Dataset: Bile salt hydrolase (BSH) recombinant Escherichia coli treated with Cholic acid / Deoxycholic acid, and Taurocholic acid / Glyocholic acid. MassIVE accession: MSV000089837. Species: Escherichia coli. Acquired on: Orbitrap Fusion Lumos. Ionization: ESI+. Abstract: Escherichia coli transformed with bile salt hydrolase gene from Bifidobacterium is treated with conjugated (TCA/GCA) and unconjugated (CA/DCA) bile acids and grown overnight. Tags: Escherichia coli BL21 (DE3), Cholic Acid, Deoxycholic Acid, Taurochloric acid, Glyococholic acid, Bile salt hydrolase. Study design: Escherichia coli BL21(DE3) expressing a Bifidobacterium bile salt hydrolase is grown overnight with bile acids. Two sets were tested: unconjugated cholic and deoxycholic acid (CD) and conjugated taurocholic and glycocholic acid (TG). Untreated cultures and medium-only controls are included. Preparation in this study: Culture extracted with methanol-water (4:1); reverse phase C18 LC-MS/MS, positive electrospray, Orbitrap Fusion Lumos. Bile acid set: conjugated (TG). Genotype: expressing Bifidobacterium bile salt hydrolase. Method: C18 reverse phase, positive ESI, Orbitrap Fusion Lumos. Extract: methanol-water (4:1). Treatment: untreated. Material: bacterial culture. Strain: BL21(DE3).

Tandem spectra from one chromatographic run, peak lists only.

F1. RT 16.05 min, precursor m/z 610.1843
VS above 60% of base peak: 355.0703
S 25-60%: 239.0949 418.9953 610.1848
M 5-25%: 85.0285 179.1154 186.9838 285.0101 299.0610 343.6566 439.2674 515.9381

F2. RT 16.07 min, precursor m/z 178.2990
VS above 60% of base peak: 134.0964
S 25-60%: 148.0681 148.0732 148.0784 148.0840 148.0891 148.0944 149.1199
M 5-25%: 74.9505 84.8836 121.0886 134.9890 148.0627 148.0996 148.1040 148.1293 163.1353

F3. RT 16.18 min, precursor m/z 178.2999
VS above 60% of base peak: 134.0963
S 25-60%: 149.1199
M 5-25%: 66.9008 99.9164 121.0885 139.9646 163.1357

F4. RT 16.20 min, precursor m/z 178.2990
VS above 60% of base peak: 134.0964
S 25-60%: 149.1198
M 5-25%: 61.9161 121.0887 136.0784 154.0629 163.1353

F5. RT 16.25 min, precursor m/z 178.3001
VS above 60% of base peak: 134.0964
S 25-60%: 121.0885 149.1199
M 5-25%: 53.9415 77.0028 97.8876 134.8524 135.1041 163.1354

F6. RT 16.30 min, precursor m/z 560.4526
VS above 60% of base peak: 519.4384
M 5-25%: 127.0749 187.0731 391.3285

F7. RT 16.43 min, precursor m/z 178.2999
VS above 60% of base peak: 134.0963
S 25-60%: 149.1198
M 5-25%: 51.9068 81.9471 121.0886 163.1353

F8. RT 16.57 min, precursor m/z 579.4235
VS above 60% of base peak: 579.4235
S 25-60%: 435.3076
M 5-25%: 80.0751 88.0394 89.8880 90.9624 92.9260 101.9082 150.9105 153.9379 160.9441 271.1220 299.8846 322.9115 421.2924 430.1168 449.3251 463.3399 495.0831 519.4007

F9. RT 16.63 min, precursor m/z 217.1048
VS above 60% of base peak: 217.1046
W below 5%: 53.9886 68.9232 92.0287 195.1786 211.9249

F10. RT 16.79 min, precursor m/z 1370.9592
VS above 60% of base peak: 663.4538
S 25-60%: 148.0792 148.0847 327.0781 551.3285 607.3914 708.5117
M 5-25%: 148.0632 148.0685 148.0738 148.0902 148.0952 203.8613 324.7048 383.1412 431.9034 433.2330 439.2033 490.0686 495.2659 684.8835 908.0952

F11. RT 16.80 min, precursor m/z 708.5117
VS above 60% of base peak: 496.2720 552.3351 664.4607
S 25-60%: 495.2684 551.3317 608.3979
M 5-25%: 148.0665 148.0714 148.0765 148.0821 148.0873 148.0924 327.0801 328.0832 383.1426 384.1464 439.2061 440.2088 607.3938
W below 5%: 148.0613 148.1029 148.1074

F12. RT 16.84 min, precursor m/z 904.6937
VS above 60% of base peak: 904.6923
M 5-25%: 133.0860 145.8218 176.9959 193.1493 230.7682 267.2932 271.1638 276.2117 362.2188 367.1081 388.9457 388.9657 467.9345 495.4659 616.1232 713.2154 775.0739 855.0901 874.0010 883.3000 887.6669

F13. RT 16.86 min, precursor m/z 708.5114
VS above 60% of base peak: 664.4608
S 25-60%: 496.2721 608.3982
M 5-25%: 148.0323 148.0668 148.0721 148.0774 148.0831 148.0882 148.0937 148.0985 148.1037 327.0794 344.9380 383.1419 384.1462 387.0215 440.2090 495.2696 552.3352 607.3945 663.4553

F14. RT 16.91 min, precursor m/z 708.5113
VS above 60% of base peak: 495.2682 663.4567
S 25-60%: 327.0800 551.3315 607.3942
M 5-25%: 94.9644 100.1155 107.9421 188.9603 321.8206 383.1429 439.2036 708.5152

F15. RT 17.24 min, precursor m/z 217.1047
VS above 60% of base peak: 217.1046
M 5-25%: 148.0648 148.0811
W below 5%: 72.8931 104.0678 148.0491 148.1181 152.1028

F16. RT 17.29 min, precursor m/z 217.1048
VS above 60% of base peak: 217.1047
M 5-25%: 148.0656 148.0712 148.0757 148.0810 148.0862 148.0912 148.0960
W below 5%: 56.0479 69.9202 85.9740 125.0171 148.1008 148.1100 148.1197 168.8239 208.9804

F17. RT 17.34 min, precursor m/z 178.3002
VS above 60% of base peak: 134.0964
S 25-60%: 148.0692 148.0742 148.0793 148.0845 148.0898 148.0949 149.1199
M 5-25%: 62.9337 80.0620 121.0886 130.0565 130.8360 143.8401 148.0643 148.0996 157.1202

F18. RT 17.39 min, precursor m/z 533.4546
VS above 60% of base peak: 533.4540
W below 5%: 94.0191 98.0274 126.8474 166.1587 295.7574 335.1467 355.6951 402.6971 411.8150 454.9604 474.7795 514.7719

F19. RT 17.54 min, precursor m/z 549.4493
VS above 60% of base peak: 549.4495
M 5-25%: 73.0530 121.8576 180.0550 240.1757 461.5664

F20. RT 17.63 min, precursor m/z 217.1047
VS above 60% of base peak: 217.1046
M 5-25%: 53.0234 82.9712 87.0736 91.0110 100.9270 175.8851 203.1071
W below 5%: 92.8926

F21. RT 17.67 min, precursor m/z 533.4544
VS above 60% of base peak: 533.4544
M 5-25%: 332.4101
W below 5%: 117.1335 154.8261 155.8510 195.9006 229.8450 252.1449 260.7573 262.2173 278.2452 436.6501 443.9844

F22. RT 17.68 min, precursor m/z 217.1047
VS above 60% of base peak: 217.1047
M 5-25%: 92.9526 134.9099 138.8472
W below 5%: 56.9706

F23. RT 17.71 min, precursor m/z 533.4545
VS above 60% of base peak: 533.4545
M 5-25%: 204.0016 410.9737
W below 5%: 75.0454 347.6636 366.7838

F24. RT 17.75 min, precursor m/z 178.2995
VS above 60% of base peak: 134.0964
S 25-60%: 149.1200
M 5-25%: 63.0768 91.1092 155.8158 163.1357

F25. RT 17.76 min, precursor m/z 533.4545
VS above 60% of base peak: 533.4543
W below 5%: 75.9606 101.9448 103.0063 109.0946 188.0499 275.8803 354.4075 424.0919

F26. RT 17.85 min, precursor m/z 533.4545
VS above 60% of base peak: 533.4543
M 5-25%: 215.8721 288.8243 493.8562
W below 5%: 87.0573 156.9835 158.1720 174.8524 323.1483

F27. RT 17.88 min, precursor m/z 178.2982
VS above 60% of base peak: 134.0964
S 25-60%: 149.1197
M 5-25%: 114.9448 135.1039 144.9985 163.1355

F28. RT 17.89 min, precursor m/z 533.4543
VS above 60% of base peak: 533.4545
M 5-25%: 154.8296 176.1674 435.8766 510.7502
W below 5%: 79.0169 139.8773

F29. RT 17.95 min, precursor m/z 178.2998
VS above 60% of base peak: 134.0963
M 5-25%: 53.9965 69.0816 121.0887 131.8730 135.1041 163.1356 164.8159

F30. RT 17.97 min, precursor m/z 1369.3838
VS above 60% of base peak: 355.0699
S 25-60%: 165.2021 207.9917 285.0100 299.0619 351.2356 359.0290 373.4360 399.4521 429.0368 429.0871 445.1203 610.1512 708.0670 902.3186 1065.1475 1251.4523

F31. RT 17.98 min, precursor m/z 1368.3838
VS above 60% of base peak: 355.0704 371.1023
S 25-60%: 120.1294 121.0280 137.8241 139.1201 170.1304 205.9641 227.1226 240.9961 285.0096 840.9740 960.8392 1029.8252 1043.7814 1274.2769 1308.9225

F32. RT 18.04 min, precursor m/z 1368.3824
VS above 60% of base peak: 355.0703 359.0288 429.0883
S 25-60%: 123.8477 124.0041 130.0691 138.9503 140.8161 154.0204 156.1441 157.1884 228.1081 264.8149 268.9776 371.1013 435.4778 494.7843 524.1669 640.1005 681.8915 728.5773

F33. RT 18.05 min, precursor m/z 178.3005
VS above 60% of base peak: 134.0963
S 25-60%: 121.0885 149.1198
M 5-25%: 59.9190 71.0888 88.9265 93.8762 152.0263

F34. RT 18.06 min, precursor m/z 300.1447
VS above 60% of base peak: 300.1446
S 25-60%: 106.0651
M 5-25%: 93.0572 109.1242 114.1289 148.0562 148.0611 148.0665 148.0715 148.0767 148.0823 148.0877 148.0930 148.0978 148.1029 148.1234 186.9458 258.1257
W below 5%: 72.9801 268.2782

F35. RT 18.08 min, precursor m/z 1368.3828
VS above 60% of base peak: 299.0621 355.0699 429.0892
S 25-60%: 185.9052 187.2275 243.7947 275.8880 359.0286 371.1011 512.1774 588.1044 616.2996 630.6823 656.9354 851.2123 1184.3468
M 5-25%: 130.8708

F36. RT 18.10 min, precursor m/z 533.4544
VS above 60% of base peak: 533.4543
M 5-25%: 79.0291 89.8622 109.0223 357.1749 481.8687
W below 5%: 93.0330 160.2045 263.7435 348.3282

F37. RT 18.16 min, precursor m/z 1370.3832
VS above 60% of base peak: 299.0623 355.0699 359.0288 429.0902
S 25-60%: 216.2211 291.7241 297.8896 348.0246 357.0671 371.1018 431.0853 447.9500 510.3035 619.9683 841.4660 895.4037 919.1526 925.7291 986.8368 1016.5863 1047.7557 1079.3346

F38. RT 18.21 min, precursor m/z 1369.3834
VS above 60% of base peak: 299.0619 355.0703 429.0891
S 25-60%: 121.1349 126.0767 178.9021 211.7901 304.1786 351.1236 371.1018 536.6569 757.0472

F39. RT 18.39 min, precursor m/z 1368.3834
VS above 60% of base peak: 355.0702 359.0292 371.1023 429.0892
S 25-60%: 122.1018 133.0283 160.8136 166.8909 202.2078 251.3121 271.8473 277.0168 341.6741 342.8507 378.4094 398.0716 455.8056 728.1534 779.3659 1046.0092 1106.5507 1276.4023

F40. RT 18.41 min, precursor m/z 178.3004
VS above 60% of base peak: 134.0963
S 25-60%: 149.1196
M 5-25%: 53.9452 56.9018 162.9079 163.1354

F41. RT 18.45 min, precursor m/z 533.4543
VS above 60% of base peak: 533.4544
S 25-60%: 148.0800
M 5-25%: 86.8620 99.0580 120.1306 125.0255 148.0578 148.0629 148.0684 148.0740 148.0858 148.0914 148.0970 152.1022 221.7711 223.1627 223.7548 226.7859 369.3215 406.8834 506.6803
W below 5%: 206.8487

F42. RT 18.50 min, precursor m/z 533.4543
VS above 60% of base peak: 533.4544
M 5-25%: 77.0191 98.8602 109.1199 123.0165 163.1990 274.9772 297.2784 343.3731 523.5027 526.7144

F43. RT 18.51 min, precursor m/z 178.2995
VS above 60% of base peak: 134.0963
S 25-60%: 149.1199
M 5-25%: 91.0850 114.1291 136.9384 163.1352

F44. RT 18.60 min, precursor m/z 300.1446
VS above 60% of base peak: 300.1447
S 25-60%: 106.0650
M 5-25%: 74.0614 193.0188 196.8395 284.3185
W below 5%: 66.8890 197.1072 217.8166

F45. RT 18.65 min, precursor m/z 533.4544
VS above 60% of base peak: 533.4542
M 5-25%: 132.9976 171.1296 177.7926 178.2078 184.8333 211.8440 226.1606 245.7773 253.7993 351.6697 419.8760 440.6848 465.4667

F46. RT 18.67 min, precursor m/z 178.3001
VS above 60% of base peak: 134.0964
S 25-60%: 121.0885 149.1199
M 5-25%: 98.9757

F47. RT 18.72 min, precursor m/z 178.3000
VS above 60% of base peak: 134.0963 149.1198
M 5-25%: 57.0069 65.0201 68.9847 131.9175 149.1507 163.1354

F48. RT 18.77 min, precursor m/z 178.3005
VS above 60% of base peak: 134.0963
S 25-60%: 121.0885 149.1200
M 5-25%: 76.0168 105.1127 160.9552

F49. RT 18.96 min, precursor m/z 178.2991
VS above 60% of base peak: 134.0965
S 25-60%: 61.0177 64.9628 67.9003 73.0282 82.0412 105.9544

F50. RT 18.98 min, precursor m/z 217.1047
VS above 60% of base peak: 217.1047
M 5-25%: 148.0798
W below 5%: 75.1027 81.0709 116.9423
